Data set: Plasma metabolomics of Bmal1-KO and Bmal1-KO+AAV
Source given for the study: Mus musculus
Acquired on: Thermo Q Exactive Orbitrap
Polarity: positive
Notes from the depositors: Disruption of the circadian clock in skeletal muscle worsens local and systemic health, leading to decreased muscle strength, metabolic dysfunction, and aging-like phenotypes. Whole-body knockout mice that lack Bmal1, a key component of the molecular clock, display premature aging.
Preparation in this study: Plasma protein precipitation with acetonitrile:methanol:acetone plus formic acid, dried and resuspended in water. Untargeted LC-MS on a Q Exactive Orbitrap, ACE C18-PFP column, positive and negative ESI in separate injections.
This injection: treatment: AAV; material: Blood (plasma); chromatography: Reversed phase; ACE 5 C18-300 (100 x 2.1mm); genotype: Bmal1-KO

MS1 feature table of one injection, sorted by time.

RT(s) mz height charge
70 113.060 6.2e5 -
70 129.138 2.1e5 -
70 203.102 1.5e5 -
70 226.118 3.9e5 -
70 196.060 2.4e5 -
70 136.075 1.7e5 -
70 334.160 6.7e5 1
70 149.023 2.1e5 -
70 183.068 2.0e5 -
70 279.118 1.4e5 -
70 217.154 1.4e5 -
70 142.069 1.3e5 -
71 87.044 6.0e5 -
71 130.016 1.6e5 -
71 113.964 1.5e5 -
71 97.101 1.2e5 -
71 113.096 1.8e5 -
71 212.104 6.9e5 -
71 116.108 3.8e5 -
71 233.112 3.5e5 -
71 403.174 2.7e5 -
71 201.122 1.8e5 -
71 544.167 5.0e5 -
71 100.076 1.8e5 -
71 176.128 1.4e5 -
71 127.032 5.7e5 -
71 463.087 2.2e5 -
71 298.131 2.0e5 -
71 298.149 1.8e5 -
71 73.078 3.6e5 -
71 235.165 3.5e5 -
71 274.085 3.4e5 -
71 70.013 2.0e5 -
72 361.164 8.1e5 1
72 246.090 6.7e5 -
72 497.138 4.3e5 -
72 461.180 3.4e5 -
72 181.052 2.7e5 -
72 481.166 4.8e5 1
72 131.117 2.0e5 -
72 101.096 1.7e5 -
72 229.087 5.9e5 -
72 457.167 5.8e5 1
72 460.185 4.8e5 -
72 198.123 3.9e5 -
72 475.177 2.3e5 -
72 135.117 1.6e5 -
72 176.055 1.5e5 -
72 103.076 1.5e5 -
72 131.930 1.2e5 -
72 91.055 4.4e5 -
72 162.049 3.5e5 -
72 135.101 1.6e5 -
72 347.173 1.6e5 -
72 136.021 1.6e5 -
72 228.097 1.6e5 -
73 148.097 5.7e5 -
73 156.042 3.5e5 -
73 232.201 1.5e5 -
73 110.009 3.6e5 -
73 166.026 2.4e5 -
73 187.144 5.3e5 -
73 130.966 1.8e5 -
73 162.076 1.6e5 -
73 102.092 1.4e5 -
73 106.992 1.5e5 -
73 253.179 1.5e5 -
73 279.158 1.4e5 -
73 201.086 1.3e5 -
73 125.986 5.4e5 -
73 197.091 2.6e5 -
74 190.107 1.4e5 -
74 75.044 2.1e5 -
74 211.105 1.3e5 -
74 143.031 4.0e5 -
74 246.144 2.6e5 -
74 184.985 2.1e5 -
74 263.123 2.0e5 -
74 227.079 2.0e5 -
74 129.065 1.4e5 -
74 90.526 6.7e5 -
74 217.118 3.4e5 1
74 158.002 2.6e5 -
74 143.996 1.7e5 -
74 161.128 1.5e5 -
75 120.023 2.9e5 -
75 73.029 2.0e5 -
75 255.097 1.3e5 -
75 84.960 2.1e5 -
75 129.102 1.8e5 -
75 160.096 1.4e5 -
75 102.971 1.2e5 -
75 161.969 1.5e5 -
75 105.003 1.4e5 -
75 79.018 7.0e5 -
75 128.019 6.9e5 -
75 88.024 4.9e5 -
75 181.053 1.7e5 -
75 148.977 1.4e5 -
75 158.961 3.9e5 -
